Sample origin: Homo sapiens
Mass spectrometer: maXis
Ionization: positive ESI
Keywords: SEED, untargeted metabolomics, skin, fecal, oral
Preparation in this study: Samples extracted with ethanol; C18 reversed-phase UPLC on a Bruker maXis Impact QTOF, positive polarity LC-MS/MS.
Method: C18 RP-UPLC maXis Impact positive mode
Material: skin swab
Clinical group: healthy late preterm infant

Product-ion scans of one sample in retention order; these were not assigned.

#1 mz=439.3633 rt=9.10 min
121.102 | 3.86
149.097 | 7.31
163.117 | 6.01
175.150 | 2.50
205.203 | 2.66
213.165 | 2.66
233.156 | 3.21
233.192 | 3.73
287.238 | 3.83
301.221 | 3.41
437.344 | 3.70
439.365 | 100.00

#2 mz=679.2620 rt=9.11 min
108.089 | 3.58
337.109 | 57.76
338.113 | 9.95
365.141 | 100.00
366.146 | 23.35
367.152 | 4.03
381.391 | 21.61
382.393 | 3.58
645.642 | 19.24
646.642 | 4.50
677.459 | 3.82

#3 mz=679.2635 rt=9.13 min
337.108 | 48.39
338.113 | 9.39
365.141 | 100.00
366.145 | 21.50
381.390 | 12.70
645.640 | 11.00
646.644 | 3.68

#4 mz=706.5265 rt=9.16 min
87.045 | 3.92
108.087 | 8.25
115.075 | 4.55
117.092 | 15.15
157.123 | 5.50
175.138 | 10.22
233.177 | 7.40
365.140 | 100.00
366.144 | 16.48
367.146 | 3.67
384.335 | 3.70
385.337 | 3.95
702.962 | 7.43
703.460 | 7.81
703.540 | 6.17
703.628 | 3.70
704.549 | 4.43
704.651 | 4.11

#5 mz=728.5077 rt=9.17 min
117.093 | 1.53
157.106 | 0.70
313.199 | 0.87
337.111 | 0.94
389.261 | 0.87
447.302 | 1.17
505.329 | 0.72
563.388 | 2.12
621.419 | 1.01
679.464 | 1.00
724.976 | 1.45
725.489 | 2.20
726.487 | 0.81
728.508 | 100.00

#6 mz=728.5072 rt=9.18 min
117.093 | 0.76
175.134 | 0.77
186.125 | 0.95
233.180 | 0.62
302.213 | 0.61
331.210 | 0.91
337.103 | 0.69
389.260 | 0.76
447.307 | 1.45
448.303 | 0.87
505.348 | 1.77
506.350 | 0.74
563.381 | 1.17
621.430 | 1.06
724.982 | 1.01
725.485 | 1.75
726.499 | 0.79
728.507 | 100.00

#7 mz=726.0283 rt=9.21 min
117.091 | 33.67
175.134 | 29.76
233.178 | 31.23
313.204 | 32.20
337.113 | 24.88
389.254 | 40.97
429.287 | 19.02
447.299 | 62.45
503.329 | 25.85
505.340 | 60.01
563.386 | 34.40
621.424 | 33.18
667.356 | 25.37
679.477 | 30.25
723.400 | 86.33
723.618 | 28.78
724.411 | 40.48
724.477 | 100.00

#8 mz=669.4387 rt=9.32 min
337.108 | 5.29
365.150 | 11.00
646.425 | 9.89
646.943 | 8.36
667.410 | 23.54
669.437 | 100.00

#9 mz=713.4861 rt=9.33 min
115.077 | 6.74
117.090 | 3.74
157.123 | 4.09
313.212 | 4.04
331.216 | 3.78
337.111 | 7.70
387.243 | 4.70
389.262 | 7.13
445.284 | 4.65
447.302 | 4.17
503.328 | 5.09
505.343 | 6.35
619.403 | 4.65
621.433 | 6.30
679.478 | 7.52
710.447 | 5.30
711.432 | 14.61
713.483 | 100.00

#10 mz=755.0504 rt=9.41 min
117.091 | 52.05
157.103 | 41.65
175.137 | 49.54
186.124 | 70.65
215.148 | 43.53
331.214 | 53.32
337.113 | 29.03
389.256 | 88.96
445.282 | 51.42
447.299 | 76.95
503.327 | 35.01
505.345 | 100.00
506.347 | 30.91
561.367 | 34.06
563.380 | 96.83
621.425 | 52.69
679.466 | 68.75
753.531 | 29.03

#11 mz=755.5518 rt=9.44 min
99.082 | 33.52
157.104 | 36.96
175.138 | 35.91
186.128 | 27.66
273.189 | 32.18
313.205 | 24.73
331.219 | 26.59
337.103 | 23.13
389.253 | 100.00
447.303 | 59.57
505.341 | 93.07
506.340 | 22.61
563.378 | 57.47
564.383 | 30.59
621.422 | 82.18
622.436 | 27.39
679.465 | 26.07
737.511 | 24.73

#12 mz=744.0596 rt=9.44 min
115.076 | 43.90
117.092 | 66.89
157.108 | 25.71
175.133 | 45.78
186.127 | 27.17
313.203 | 31.10
387.240 | 22.52
389.255 | 87.79
445.284 | 27.78
447.299 | 100.00
448.302 | 26.86
503.328 | 29.37
505.343 | 77.20
563.388 | 95.41
621.427 | 43.43
679.471 | 46.56
680.475 | 23.32
737.507 | 39.11

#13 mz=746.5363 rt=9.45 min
115.076 | 49.90
117.092 | 53.03
157.107 | 32.13
175.135 | 49.83
233.177 | 30.27
313.204 | 29.61
331.212 | 33.18
389.256 | 76.07
445.281 | 31.91
447.298 | 100.00
448.304 | 21.83
503.327 | 25.44
505.342 | 70.46
561.367 | 21.83
563.384 | 70.26
621.429 | 47.14
679.471 | 48.58
737.511 | 35.91

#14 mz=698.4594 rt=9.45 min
117.092 | 3.89
227.126 | 4.69
337.108 | 3.94
384.330 | 9.64
415.239 | 4.34
698.460 | 100.00

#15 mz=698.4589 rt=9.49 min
384.335 | 9.61
675.459 | 6.61
675.962 | 6.43
698.461 | 100.00

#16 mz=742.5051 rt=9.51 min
115.077 | 16.05
117.093 | 9.71
157.107 | 7.46
157.123 | 6.50
186.128 | 3.54
233.179 | 3.79
313.204 | 4.00
337.111 | 4.88
389.251 | 11.55
445.286 | 11.46
447.298 | 16.59
503.324 | 6.25
505.344 | 7.13
561.369 | 4.34
563.379 | 7.59
621.425 | 11.42
679.471 | 10.34
742.502 | 100.00

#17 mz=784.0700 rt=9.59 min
99.080 | 71.39
108.087 | 72.41
115.076 | 53.22
117.092 | 85.84
157.106 | 63.62
175.132 | 77.78
233.179 | 45.80
291.221 | 57.23
337.109 | 41.09
389.253 | 93.26
447.294 | 63.28
448.302 | 42.09
505.338 | 93.26
563.382 | 100.00
621.429 | 79.79
679.464 | 69.68
737.522 | 73.73
738.516 | 45.80

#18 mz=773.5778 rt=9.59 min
115.076 | 45.41
117.093 | 70.26
157.106 | 22.19
157.123 | 24.72
175.134 | 57.96
186.125 | 32.01
233.176 | 29.71
313.204 | 28.00
331.213 | 27.56
389.255 | 82.62
447.299 | 100.00
505.341 | 93.02
563.385 | 75.20
621.423 | 52.25
622.432 | 25.61
679.468 | 64.26
680.471 | 24.10
737.513 | 40.01

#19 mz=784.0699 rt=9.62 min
115.076 | 40.50
117.091 | 68.85
157.105 | 29.27
157.122 | 37.06
175.134 | 81.01
186.124 | 58.54
233.175 | 80.37
337.110 | 63.23
371.244 | 31.47
389.257 | 77.88
447.300 | 100.00
505.340 | 91.26
506.347 | 29.59
563.380 | 82.23
621.431 | 83.79
622.429 | 31.47
679.471 | 62.01
737.521 | 61.67

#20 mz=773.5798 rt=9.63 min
115.076 | 23.29
117.092 | 67.09
157.106 | 22.86
157.122 | 24.34
175.134 | 46.07
186.125 | 28.81
233.176 | 26.54
313.200 | 21.47
331.211 | 23.63
371.244 | 20.63
389.256 | 67.24
447.298 | 89.01
505.340 | 100.00
563.382 | 70.46
564.386 | 20.13
621.426 | 51.71
679.471 | 52.64
737.513 | 43.33

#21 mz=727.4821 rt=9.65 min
704.467 | 5.53
704.979 | 4.49
727.478 | 100.00

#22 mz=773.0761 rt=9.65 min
115.077 | 51.37
117.091 | 62.16
175.136 | 67.58
233.177 | 36.72
313.201 | 25.78
331.211 | 27.95
387.240 | 28.66
389.256 | 75.88
445.280 | 35.25
447.298 | 100.00
503.330 | 29.15
505.342 | 82.47
561.369 | 29.57
563.384 | 61.62
621.427 | 77.64
679.468 | 71.29
737.512 | 51.37
771.522 | 77.10

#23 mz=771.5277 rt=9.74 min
99.083 | 6.21
115.078 | 8.11
117.093 | 10.60
158.129 | 5.54
175.134 | 7.70
233.174 | 9.72
313.204 | 6.35
331.212 | 6.82
337.103 | 5.20
389.252 | 9.25
445.280 | 5.81
447.293 | 7.43
505.339 | 7.09
561.371 | 9.79
563.386 | 7.90
621.434 | 11.07
679.477 | 6.21
771.527 | 100.00

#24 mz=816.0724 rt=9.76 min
117.093 | 1.65
157.106 | 0.87
175.136 | 0.81
233.175 | 0.98
337.108 | 1.55
389.250 | 0.98
438.288 | 0.64
447.298 | 1.18
448.305 | 0.97
496.338 | 0.83
505.340 | 2.41
563.385 | 0.87
612.924 | 0.69
621.431 | 2.07
679.472 | 1.42
737.521 | 1.03
814.560 | 6.00
816.071 | 100.00

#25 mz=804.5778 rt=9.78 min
115.077 | 39.11
117.092 | 65.77
157.107 | 31.37
157.123 | 31.15
175.136 | 61.38
186.125 | 35.52
233.178 | 38.55
331.211 | 28.96
389.255 | 68.95
447.299 | 100.00
448.304 | 26.29
505.339 | 91.60
506.338 | 23.43
563.384 | 78.47
621.426 | 70.36
679.471 | 63.04
737.517 | 37.99
795.554 | 30.76

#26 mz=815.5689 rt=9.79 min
99.085 | 0.66
117.093 | 1.84
175.133 | 0.93
233.178 | 0.66
244.165 | 0.79
389.256 | 0.81
447.298 | 1.81
505.343 | 1.71
506.338 | 0.69
563.385 | 1.18
621.426 | 1.39
622.421 | 0.60
679.463 | 0.85
680.462 | 0.66
737.513 | 0.90
738.512 | 0.65
796.562 | 0.59
815.568 | 100.00

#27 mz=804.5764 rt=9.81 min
115.076 | 31.42
117.092 | 86.67
157.107 | 32.13
175.134 | 53.47
186.126 | 48.10
233.178 | 36.04
331.211 | 29.32
389.258 | 83.74
447.297 | 100.00
448.301 | 29.20
503.323 | 29.79
505.341 | 85.35
563.385 | 92.33
621.425 | 78.91
622.426 | 27.47
679.467 | 76.32
737.508 | 49.29
795.554 | 51.81

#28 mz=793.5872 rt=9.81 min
59.054 | 13.38
87.045 | 22.85
99.083 | 31.57
108.087 | 82.76
115.077 | 51.51
117.092 | 92.77
137.108 | 32.57
157.124 | 66.50
159.140 | 13.26
166.128 | 19.71
175.134 | 100.00
176.140 | 15.33
195.153 | 13.44
204.158 | 12.02
233.176 | 45.41
291.218 | 16.16
309.233 | 11.25
425.314 | 11.36

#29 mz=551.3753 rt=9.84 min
174.070 | 9.36
209.034 | 5.04
232.121 | 5.84
249.066 | 8.36
307.108 | 6.17
337.107 | 6.30
365.148 | 7.17
483.230 | 5.18
494.004 | 10.75
551.374 | 100.00

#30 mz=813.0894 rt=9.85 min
115.076 | 51.56
117.089 | 36.13
157.124 | 33.69
175.138 | 52.64
186.128 | 39.65
233.178 | 32.28
337.108 | 85.99
389.252 | 78.22
447.297 | 100.00
503.320 | 34.38
505.338 | 39.65
505.370 | 41.41
563.384 | 70.17
621.425 | 98.58
679.466 | 49.12
680.482 | 35.79
727.484 | 32.98
737.511 | 40.70

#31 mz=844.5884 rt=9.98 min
99.082 | 0.80
117.093 | 1.24
157.108 | 0.82
186.129 | 1.54
233.177 | 0.92
337.113 | 1.63
447.295 | 1.93
505.339 | 1.32
563.394 | 1.18
621.425 | 1.63
622.428 | 0.91
679.467 | 1.06
680.470 | 1.20
737.509 | 1.34
795.562 | 1.12
844.591 | 100.00

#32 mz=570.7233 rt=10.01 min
117.094 | 1.67
155.076 | 3.49
174.074 | 4.25
175.069 | 2.43
203.096 | 1.84
209.030 | 2.69
232.115 | 3.21
233.117 | 1.93
249.067 | 3.25
261.137 | 1.82
307.109 | 1.78
423.194 | 1.97
447.296 | 1.80
539.278 | 1.76
568.507 | 2.51
570.724 | 100.00

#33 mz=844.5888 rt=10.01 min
99.081 | 1.04
117.091 | 1.67
175.136 | 1.23
186.123 | 0.84
215.147 | 0.75
233.175 | 0.92
244.169 | 0.85
337.106 | 1.15
389.254 | 1.15
447.296 | 2.12
448.301 | 1.03
505.350 | 1.78
563.380 | 1.78
621.426 | 2.48
679.467 | 2.09
737.514 | 1.00
738.509 | 0.93
844.590 | 100.00

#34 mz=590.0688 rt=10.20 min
155.081 | 2.06
174.072 | 2.03
175.070 | 2.48
203.096 | 2.70
204.090 | 1.13
232.115 | 2.71
233.113 | 2.60
261.135 | 1.47
307.097 | 1.06
380.237 | 1.35
389.254 | 1.09
438.291 | 1.60
447.298 | 1.79
587.555 | 1.06
590.069 | 100.00

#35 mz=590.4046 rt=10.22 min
155.080 | 1.53
174.077 | 2.09
175.068 | 1.14
175.132 | 1.60
203.095 | 1.83
204.097 | 1.26
232.115 | 1.96
247.049 | 1.33
249.062 | 1.72
307.114 | 1.26
320.178 | 1.29
331.214 | 1.39
365.140 | 1.57
389.255 | 1.29
447.295 | 2.28
467.319 | 1.14
505.340 | 1.17
590.403 | 100.00

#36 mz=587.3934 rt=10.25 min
117.094 | 53.66
174.073 | 87.89
175.070 | 35.94
203.090 | 77.05
204.095 | 35.50
232.116 | 100.00
249.063 | 35.50
290.154 | 38.96
357.205 | 41.55
365.143 | 49.78
447.295 | 54.98
505.337 | 34.20
558.025 | 70.12
584.744 | 35.06

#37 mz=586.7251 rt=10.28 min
117.091 | 53.27
155.080 | 41.77
157.122 | 52.49
174.074 | 68.95
203.097 | 67.82
232.117 | 100.00
233.113 | 98.83
233.173 | 36.79
249.066 | 33.72
313.202 | 65.92
337.109 | 37.16
351.729 | 33.72
380.750 | 57.86
389.255 | 67.04
438.293 | 60.16
447.300 | 50.98
545.375 | 40.62
558.022 | 70.51

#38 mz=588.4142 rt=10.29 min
117.094 | 64.01
174.071 | 99.12
175.073 | 36.01
203.090 | 45.78
232.111 | 69.34
233.114 | 52.88
261.134 | 34.67
262.131 | 44.43
351.234 | 41.33
447.296 | 39.55
475.994 | 33.79
505.343 | 43.99
558.020 | 100.00
563.398 | 38.23
586.050 | 48.88

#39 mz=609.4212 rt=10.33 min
117.087 | 6.93
232.117 | 4.76
261.110 | 4.70
609.416 | 100.00

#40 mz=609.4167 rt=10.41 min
117.094 | 0.99
155.080 | 1.18
157.105 | 0.97
174.072 | 1.10
203.094 | 1.37
204.095 | 1.41
232.120 | 1.09
249.062 | 1.35
261.138 | 0.99
365.149 | 1.47
389.255 | 1.31
409.271 | 1.40
438.291 | 1.67
447.295 | 1.66
467.316 | 2.03
505.339 | 1.98
563.388 | 1.86
609.417 | 100.00

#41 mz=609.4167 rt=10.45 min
117.090 | 1.51
174.072 | 1.38
175.133 | 0.91
203.093 | 1.97
232.117 | 1.67
249.068 | 1.36
261.134 | 1.73
307.109 | 0.94
365.156 | 1.14
389.259 | 1.52
423.195 | 1.03
447.293 | 2.03
467.311 | 1.05
467.809 | 1.00
505.344 | 1.64
539.276 | 0.98
563.373 | 1.25
609.417 | 100.00

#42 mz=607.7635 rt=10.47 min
157.109 | 26.29
161.085 | 44.07
174.073 | 92.87
175.132 | 22.13
186.125 | 31.23
203.094 | 51.76
204.092 | 37.74
232.113 | 100.00
233.170 | 22.33
249.064 | 33.20
261.136 | 32.20
291.156 | 25.10
313.201 | 26.68
389.256 | 34.99
447.292 | 42.90
505.341 | 40.72
563.382 | 25.68
564.374 | 21.94

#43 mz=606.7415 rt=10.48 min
117.090 | 45.78
155.081 | 27.98
174.071 | 70.26
175.135 | 46.36
203.093 | 100.00
204.089 | 28.56
232.115 | 56.84
249.061 | 29.74
261.135 | 52.49
262.132 | 30.62
331.214 | 27.12
380.247 | 46.07
380.748 | 31.20
389.257 | 48.39
447.292 | 41.41
467.819 | 29.15
505.343 | 58.30
563.378 | 44.31

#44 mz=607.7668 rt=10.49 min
87.045 | 36.21
115.074 | 36.55
117.091 | 100.00
174.074 | 57.71
175.135 | 40.38
203.092 | 75.63
204.094 | 47.44
209.035 | 36.87
232.115 | 76.61
251.063 | 45.83
313.200 | 36.87
380.248 | 52.88
389.247 | 80.76
438.293 | 43.26
447.296 | 55.47
496.833 | 40.38
505.338 | 54.79
563.381 | 39.75

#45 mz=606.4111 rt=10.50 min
155.081 | 75.49
174.074 | 63.09
175.137 | 52.05
203.092 | 100.00
232.117 | 57.03
233.179 | 42.97
261.137 | 37.18
290.158 | 36.08
380.248 | 33.33
409.772 | 53.71
410.277 | 31.69
438.287 | 38.57
447.296 | 67.77
448.299 | 31.13
467.811 | 45.46
505.336 | 57.86
563.376 | 77.69
603.415 | 36.08

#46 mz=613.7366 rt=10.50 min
175.068 | 7.09
175.136 | 9.40
505.324 | 7.16
506.347 | 6.51
609.750 | 16.92
610.085 | 50.49
610.422 | 100.00
610.756 | 33.40
611.094 | 17.86

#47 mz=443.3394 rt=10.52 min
441.325 | 10.99
443.338 | 100.00

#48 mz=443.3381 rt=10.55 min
399.239 | 7.92
443.339 | 100.00

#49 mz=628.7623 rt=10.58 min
108.086 | 2.35
117.092 | 2.50
155.078 | 2.18
174.075 | 3.59
203.094 | 2.02
232.115 | 2.04
307.112 | 1.50
371.243 | 1.74
380.249 | 1.60
389.244 | 1.43
438.271 | 1.41
438.311 | 1.56
447.289 | 1.96
506.345 | 2.07
525.347 | 1.63
539.283 | 1.39
628.763 | 100.00

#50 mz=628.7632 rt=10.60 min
115.075 | 1.30
117.092 | 1.17
155.082 | 1.23
174.072 | 2.14
175.129 | 1.02
203.094 | 1.58
232.104 | 0.97
380.255 | 1.71
389.257 | 2.94
390.259 | 1.14
409.769 | 0.96
438.288 | 1.75
447.293 | 1.63
496.324 | 1.10
505.346 | 1.37
563.390 | 1.07
621.426 | 3.01
628.764 | 100.00

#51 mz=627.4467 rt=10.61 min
117.093 | 8.06
155.081 | 8.12
174.075 | 10.13
203.094 | 15.31
232.117 | 10.83
291.155 | 8.24
380.250 | 9.71
389.252 | 9.83
409.274 | 11.71
447.294 | 12.83
467.317 | 13.37
542.009 | 9.00
563.380 | 8.30
621.417 | 10.13
624.038 | 100.00
624.392 | 7.77
625.041 | 25.73
625.388 | 8.36

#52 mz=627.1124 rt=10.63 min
117.091 | 8.05
174.073 | 16.00
203.095 | 14.21
380.248 | 10.96
389.254 | 10.09
409.272 | 12.12
409.768 | 9.55
438.291 | 13.96
447.298 | 13.72
448.303 | 9.07
467.308 | 14.16
542.015 | 11.59
563.376 | 13.82
621.426 | 10.91
623.031 | 14.26
624.037 | 100.00
624.377 | 10.52
625.033 | 11.49

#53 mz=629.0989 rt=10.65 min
117.093 | 0.85
157.104 | 1.21
157.126 | 0.90
174.071 | 1.75
175.133 | 0.92
203.091 | 1.12
204.094 | 0.98
313.199 | 0.89
389.259 | 1.83
409.269 | 1.38
438.289 | 1.32
447.299 | 2.56
448.298 | 0.87
467.316 | 1.74
505.337 | 1.85
563.379 | 2.00
621.422 | 2.11
629.099 | 100.00

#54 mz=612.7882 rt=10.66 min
87.045 | 27.39
99.081 | 21.96
108.087 | 100.00
115.076 | 37.06
117.092 | 60.74
137.107 | 45.17
157.104 | 17.91
157.123 | 42.70
166.129 | 45.70
175.135 | 67.87
233.176 | 27.73
371.241 | 18.53
389.256 | 45.63
447.295 | 59.23
505.341 | 36.38
506.340 | 19.15
563.378 | 27.81
564.384 | 22.58

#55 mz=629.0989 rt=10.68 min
117.092 | 1.95
174.073 | 1.52
175.070 | 1.14
232.116 | 1.92
233.110 | 1.14
380.245 | 1.51
389.256 | 1.51
409.265 | 1.15
429.288 | 1.11
438.287 | 1.06
447.295 | 1.92
467.310 | 0.98
496.335 | 1.76
503.330 | 0.93
505.337 | 2.29
563.390 | 1.30
621.420 | 1.89
629.098 | 100.00

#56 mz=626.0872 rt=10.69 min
540.009 | 3.42
541.013 | 9.01
559.021 | 3.04
622.034 | 9.45
623.037 | 100.00
624.038 | 20.90

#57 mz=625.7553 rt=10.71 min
393.975 | 6.00
413.983 | 3.99
455.993 | 3.39
475.996 | 5.22
477.992 | 6.58
540.009 | 13.92
541.013 | 7.94
558.023 | 5.47
622.034 | 89.84
623.036 | 100.00
623.378 | 3.19
624.039 | 18.13

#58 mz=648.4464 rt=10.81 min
115.077 | 1.28
117.088 | 1.50
155.078 | 2.28
232.116 | 1.50
337.107 | 31.54
338.109 | 3.06
380.251 | 4.43
389.257 | 2.33
409.269 | 3.12
437.280 | 1.34
438.296 | 1.94
438.795 | 1.31
447.296 | 3.05
467.310 | 1.87
467.815 | 1.57
505.331 | 1.82
621.420 | 1.82
648.445 | 100.00

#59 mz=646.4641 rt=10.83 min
99.081 | 21.89
117.089 | 30.71
175.131 | 22.89
203.093 | 20.68
232.113 | 30.52
261.141 | 22.89
337.108 | 100.00
389.255 | 41.16
409.269 | 42.77
438.290 | 33.33
438.789 | 24.29
447.295 | 48.39
467.807 | 35.55
496.337 | 23.69
505.336 | 34.94
525.346 | 20.48
563.372 | 36.13
621.428 | 37.55

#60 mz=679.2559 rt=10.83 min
270.870 | 5.17
288.882 | 5.69
337.106 | 41.60
338.114 | 9.10
365.138 | 100.00
366.144 | 19.34
367.148 | 4.51
677.416 | 8.33

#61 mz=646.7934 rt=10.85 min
117.092 | 26.49
174.075 | 19.48
203.092 | 37.92
232.116 | 28.00
233.177 | 16.69
337.107 | 100.00
371.240 | 22.06
389.256 | 50.88
409.271 | 33.37
438.286 | 26.15
438.790 | 19.71
447.292 | 31.03
467.306 | 25.44
467.815 | 17.86
496.332 | 28.59
505.342 | 24.98
563.379 | 43.75
621.422 | 42.11

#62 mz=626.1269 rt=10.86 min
117.092 | 4.64
175.133 | 3.37
478.993 | 4.43
540.011 | 3.76
541.013 | 7.46
559.023 | 4.07
622.035 | 10.37
623.036 | 100.00
624.038 | 23.28

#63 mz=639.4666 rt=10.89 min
117.093 | 30.66
186.125 | 26.37
313.197 | 30.25
380.248 | 61.08
389.253 | 56.15
409.270 | 65.23
409.770 | 35.52
438.290 | 100.00
438.794 | 38.53
447.296 | 87.35
467.313 | 73.00
467.809 | 32.18
496.330 | 55.96
496.834 | 24.11
505.340 | 45.21
525.355 | 26.10
554.375 | 26.78
563.381 | 29.52

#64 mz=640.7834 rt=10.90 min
117.092 | 49.27
175.135 | 44.73
313.200 | 44.21
351.227 | 45.51
380.249 | 78.66
380.748 | 34.08
389.253 | 88.43
409.271 | 85.25
438.292 | 80.18
438.794 | 56.59
447.297 | 97.56
467.312 | 100.00
467.812 | 50.05
496.331 | 85.16
505.336 | 63.96
525.355 | 44.51
563.379 | 43.19
621.423 | 47.24

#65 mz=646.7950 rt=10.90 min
174.074 | 27.29
175.135 | 23.96
203.095 | 26.39
232.115 | 44.82
337.106 | 100.00
351.224 | 23.27
380.249 | 38.35
389.254 | 64.06
409.273 | 43.21
409.774 | 24.07
438.294 | 52.29
447.299 | 79.15
467.311 | 40.21
496.331 | 32.25
505.336 | 55.52
563.378 | 46.44
621.426 | 49.78
622.425 | 23.16

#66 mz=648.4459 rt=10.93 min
117.093 | 1.37
232.115 | 1.25
337.105 | 5.08
380.246 | 1.21
389.254 | 2.28
409.267 | 1.58
438.287 | 2.05
447.294 | 2.42
467.315 | 1.62
467.816 | 1.17
496.338 | 1.27
505.335 | 1.97
525.352 | 1.04
563.383 | 1.99
564.387 | 0.94
621.427 | 2.44
622.423 | 1.04
648.445 | 100.00

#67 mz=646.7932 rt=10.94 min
117.093 | 42.36
233.175 | 36.84
313.203 | 41.14
337.107 | 98.34
371.243 | 36.40
380.248 | 42.21
389.253 | 79.83
409.269 | 44.80
409.771 | 56.88
438.288 | 75.10
447.296 | 80.57
467.309 | 50.44
496.331 | 40.53
505.335 | 80.27
525.351 | 47.09
554.373 | 36.23
563.383 | 67.87
621.423 | 100.00

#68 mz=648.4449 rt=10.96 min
117.090 | 1.11
337.106 | 8.26
338.112 | 1.61
380.244 | 1.37
389.255 | 2.10
409.268 | 2.43
409.773 | 1.36
438.294 | 2.27
438.792 | 1.28
447.292 | 3.07
467.308 | 1.38
467.812 | 1.18
496.333 | 1.25
505.335 | 2.36
525.350 | 1.32
563.381 | 1.72
621.419 | 2.23
648.444 | 100.00

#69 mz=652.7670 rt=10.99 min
108.087 | 3.86
174.072 | 6.38
261.136 | 3.82
337.050 | 3.82
337.106 | 100.00
338.106 | 17.50
389.255 | 5.08
447.300 | 5.60
505.336 | 8.42
506.337 | 3.86
563.380 | 7.68
564.388 | 3.45
621.425 | 8.27
648.783 | 8.45
649.115 | 37.11
649.448 | 40.38
649.784 | 28.52
652.771 | 4.75

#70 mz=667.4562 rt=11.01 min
97.067 | 3.86
365.134 | 7.12
447.299 | 6.15
467.814 | 3.91
621.426 | 4.05
665.951 | 3.72
667.458 | 100.00

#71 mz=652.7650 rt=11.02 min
117.091 | 7.43
175.133 | 4.22
261.139 | 3.18
337.107 | 100.00
338.110 | 14.15
339.112 | 3.72
389.251 | 3.41
505.335 | 3.79
621.422 | 4.56
648.446 | 5.02
648.775 | 8.24
649.115 | 36.50
649.448 | 39.55
649.780 | 13.22
650.117 | 6.44

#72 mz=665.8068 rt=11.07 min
186.124 | 39.79
233.179 | 33.01
351.230 | 31.08
371.242 | 53.42
380.246 | 50.49
408.263 | 34.30
409.277 | 33.98
438.296 | 63.43
447.297 | 87.70
467.814 | 29.13
496.330 | 47.24
505.332 | 46.29
525.355 | 54.35
525.855 | 45.00
563.374 | 54.05
621.424 | 30.42
661.456 | 39.48
663.470 | 100.00

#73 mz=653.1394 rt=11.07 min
81.032 | 4.46
87.047 | 6.07
99.081 | 7.02
108.086 | 14.04
117.093 | 8.01
137.107 | 5.58
157.124 | 6.36
166.130 | 4.21
174.072 | 4.46
186.126 | 4.50
337.107 | 100.00
338.110 | 21.28
387.237 | 4.50
389.255 | 5.20
447.290 | 8.22
506.348 | 3.80
649.451 | 4.46
649.778 | 4.25

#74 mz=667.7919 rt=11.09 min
117.092 | 2.37
186.126 | 1.64
351.226 | 2.37
380.245 | 1.67
389.257 | 2.39
409.271 | 2.42
438.294 | 4.19
438.797 | 1.71
447.303 | 4.36
467.313 | 2.36
467.813 | 1.89
496.334 | 1.68
505.341 | 2.37
525.349 | 2.69
563.381 | 2.09
621.414 | 2.02
622.427 | 1.92
667.792 | 100.00
